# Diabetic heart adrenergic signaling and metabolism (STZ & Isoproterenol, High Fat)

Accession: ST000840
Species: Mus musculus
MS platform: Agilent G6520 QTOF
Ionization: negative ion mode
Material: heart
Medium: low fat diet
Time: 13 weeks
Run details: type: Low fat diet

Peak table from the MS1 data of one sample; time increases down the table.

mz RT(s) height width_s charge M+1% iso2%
445.181 658 2.1e3 8 - - -
226.076 658 2.0e3 12 - - -
400.036 658 1.6e3 12 - - -
821.541 658 1.2e3 37 - - -
254.066 659 3.0e3 12 - - -
88.034 659 2.3e3 12 - - -
304.051 659 1.1e3 12 - - -
549.151 659 9.1e2 9 - - -
558.340 659 8.8e2 13 - - -
227.189 659 8.6e2 36 - - -
810.481 659 8.3e2 16 - - -
262.858 659 7.8e2 23 - - -
832.513 660 9.0e2 12 - - -
806.459 660 8.9e2 14 - - -
239.101 662 3.5e3 15 - - -
286.881 662 1.1e3 8 - - -
297.059 662 7.7e2 9 - - -
176.032 665 1.1e3 8 - - -
865.546 665 7.4e2 22 - - -
187.097 666 9.1e2 25 - - -
821.443 667 1.2e3 27 - - -
248.958 667 9.1e2 50 - - -
806.473 667 8.4e2 13 - - -
232.989 667 7.7e2 28 - - -
404.175 668 7.4e2 7 - - -
150.007 669 3.1e3 10 - - -
792.542 669 1.5e3 170 - - -
111.010 669 1.1e3 13 - - -
185.982 670 2.0e3 10 - - -
258.134 670 8.4e2 6 - - -
806.455 671 9.4e2 13 - - -
845.531 671 7.7e2 5 - - -
198.943 671 7.5e2 11 - - -
864.540 672 1.4e3 119 - - -
256.224 672 1.4e3 12 - - -
421.207 673 1.6e3 45 - - -
233.035 673 7.7e2 9 - - -
152.986 674 1.2e3 12 - - -
598.470 675 7.8e2 38 - - -
793.548 675 7.5e2 55 - - -
574.469 677 1.1e3 29 - - -
910.517 677 1.1e3 59 - - -
981.245 677 7.7e2 15 - - -
280.222 678 1.5e3 166 - - -
785.455 678 7.6e2 42 1 36 -
791.531 679 8.3e2 11 - - -
469.081 680 1.7e3 28 - - -
203.093 680 8.3e2 9 - - -
768.500 680 7.5e2 33 - - -
775.506 681 8.9e2 34 - - -
847.475 682 1.3e3 26 - - -
635.183 682 1.2e3 166 - - -
451.070 682 8.3e2 19 - - -
768.508 682 7.4e2 96 - - -
258.835 683 7.5e2 20 - - -
909.516 684 1.9e3 41 - - -
146.035 685 1.5e3 10 - - -
274.037 685 8.0e2 14 - - -
178.049 685 7.9e2 25 - - -
844.527 686 1.8e3 84 1 48 -
247.075 686 1.1e3 9 - - -
229.036 686 9.9e2 8 - - -
345.075 686 8.8e2 18 - - -
253.030 686 7.9e2 14 - - -
303.218 686 7.7e2 48 - - -
176.035 687 1.1e3 49 - - -
208.923 687 7.8e2 35 - - -
521.087 687 7.5e2 63 1 41 -
233.045 688 9.7e2 24 - - -
630.517 689 8.5e2 64 - - -
231.050 689 2.1e3 28 - - -
103.032 689 1.7e3 11 - - -
256.221 689 1.4e3 37 - - -
195.074 689 1.3e3 24 - - -
159.067 689 1.2e3 27 - - -
244.117 690 7.6e2 21 - - -
147.056 692 1.1e3 13 - - -
203.057 692 1.1e3 12 - - -
896.560 692 9.6e2 94 - - -
958.210 692 7.5e2 4 - - -
247.029 693 1.8e3 25 - - -
845.550 693 8.4e2 8 - - -
519.088 694 1.4e3 119 - - -
405.137 694 1.1e3 19 - - -
187.062 695 1.5e3 7 - - -
791.528 695 9.6e2 24 - - -
832.508 695 8.3e2 12 - - -
189.076 696 1.3e3 20 - - -
274.039 696 1.0e3 13 - - -
244.120 696 8.4e2 11 - - -
819.556 697 2.3e3 227 - - -
821.515 697 1.1e3 5 - - -
174.093 697 1.1e3 12 - - -
232.911 698 1.2e3 28 - - -
249.023 698 8.7e2 28 - - -
197.796 699 1.6e3 98 - - -
253.203 699 8.6e2 52 - - -
195.799 700 1.4e3 90 - - -
820.540 701 2.4e3 27 - - -
199.060 701 1.6e3 11 - - -
845.541 701 9.6e2 8 - - -
821.445 703 9.2e2 6 - - -
795.524 705 1.2e3 86 - - -
109.014 706 7.7e2 16 - - -
327.217 707 1.1e3 33 - - -
821.544 709 1.1e3 31 - - -
208.971 710 2.3e3 10 - - -
210.968 710 8.3e2 11 - - -
188.969 711 1.5e3 11 - - -
325.023 711 1.4e3 8 - - -
230.957 711 9.5e2 8 - - -
283.043 711 9.4e2 14 - - -
150.007 712 7.4e2 7 - - -
248.960 714 1.2e3 31 - - -
154.936 715 1.7e3 103 - - -
820.527 717 2.2e3 10 - - -
796.518 717 9.7e2 35 - - -
791.514 717 8.1e2 10 - - -
131.072 718 1.1e3 26 - - -
405.140 720 1.0e3 39 - - -
262.857 720 7.8e2 47 - - -
862.442 720 7.4e2 18 - - -
820.537 722 2.2e3 21 - - -
844.535 722 1.5e3 43 - - -
896.553 722 8.0e2 9 - - -
765.500 723 1.1e3 57 - - -
208.060 723 9.7e2 14 - - -
247.029 725 1.7e3 32 - - -
603.935 725 7.6e2 44 - - -
791.526 725 7.5e2 31 - - -
345.106 728 1.1e3 6 - - -
864.528 728 1.1e3 16 - - -
192.972 728 7.7e2 9 - - -
381.076 729 9.1e2 4 - - -
199.792 729 8.9e2 93 - - -
145.054 729 7.6e2 11 - - -
279.039 730 2.2e3 8 - - -
846.494 730 9.2e2 6 - - -
225.084 731 1.0e3 14 - - -
821.528 731 9.7e2 8 - - -
236.846 731 9.6e2 6 - - -
156.994 731 8.9e2 7 - - -
203.092 733 1.1e3 12 - - -
746.483 734 2.3e3 188 - - -
325.016 734 1.1e3 23 1 31 66
216.085 735 9.3e2 7 - - -
145.051 735 8.9e2 12 - - -
274.037 736 1.1e3 29 - - -
636.189 736 8.0e2 40 - - -
460.157 737 1.3e3 9 - - -
325.009 737 9.6e2 9 - - -
112.044 738 7.3e2 15 - - -
433.275 739 1.1e3 26 - - -
249.019 740 9.6e2 24 - - -
246.097 741 7.9e2 17 - - -
820.432 742 1.1e3 13 - - -
248.959 746 1.0e3 46 - - -
443.113 747 1.6e3 109 - - -
345.074 747 1.2e3 61 - - -
205.067 747 9.9e2 22 - - -
325.016 748 1.3e3 10 - - -
203.045 749 1.1e3 29 - - -
216.084 749 8.9e2 7 - - -
910.517 750 7.4e2 72 - - -
181.017 751 1.4e3 31 - - -
286.046 752 1.7e3 9 - - -
253.205 752 1.0e3 9 - - -
166.008 752 8.4e2 12 - - -
863.429 752 7.6e2 57 - - -
470.236 752 7.5e2 18 - - -
256.222 753 1.2e3 41 - - -
837.410 753 8.2e2 14 - - -
156.980 754 1.5e3 88 - - -
278.833 754 1.2e3 27 - - -
249.022 754 1.1e3 21 - - -
195.038 754 1.0e3 13 - - -
327.216 754 8.6e2 14 - - -
262.860 754 8.1e2 36 - - -
247.028 755 1.5e3 47 - - -
146.091 755 1.3e3 21 - - -
441.113 757 3.2e3 126 - - -
219.019 757 1.1e3 20 - - -
325.011 757 9.4e2 12 - - -
214.857 757 8.7e2 49 - - -
363.056 757 7.4e2 30 - - -
260.866 759 8.4e2 36 - - -
863.438 759 7.9e2 14 - - -
846.501 759 7.6e2 15 - - -
345.071 760 1.1e3 17 - - -
120.030 760 8.3e2 75 - - -
791.521 760 7.9e2 14 - - -
154.933 761 2.1e3 7 - - -
443.108 761 1.2e3 10 - - -
796.516 761 9.0e2 35 - - -
470.231 761 8.8e2 16 - - -
225.086 763 2.6e3 21 - - -
862.431 764 1.3e3 108 - - -
222.871 764 1.0e3 12 - - -
173.093 764 8.0e2 33 - - -
108.894 766 2.7e3 107 - - -
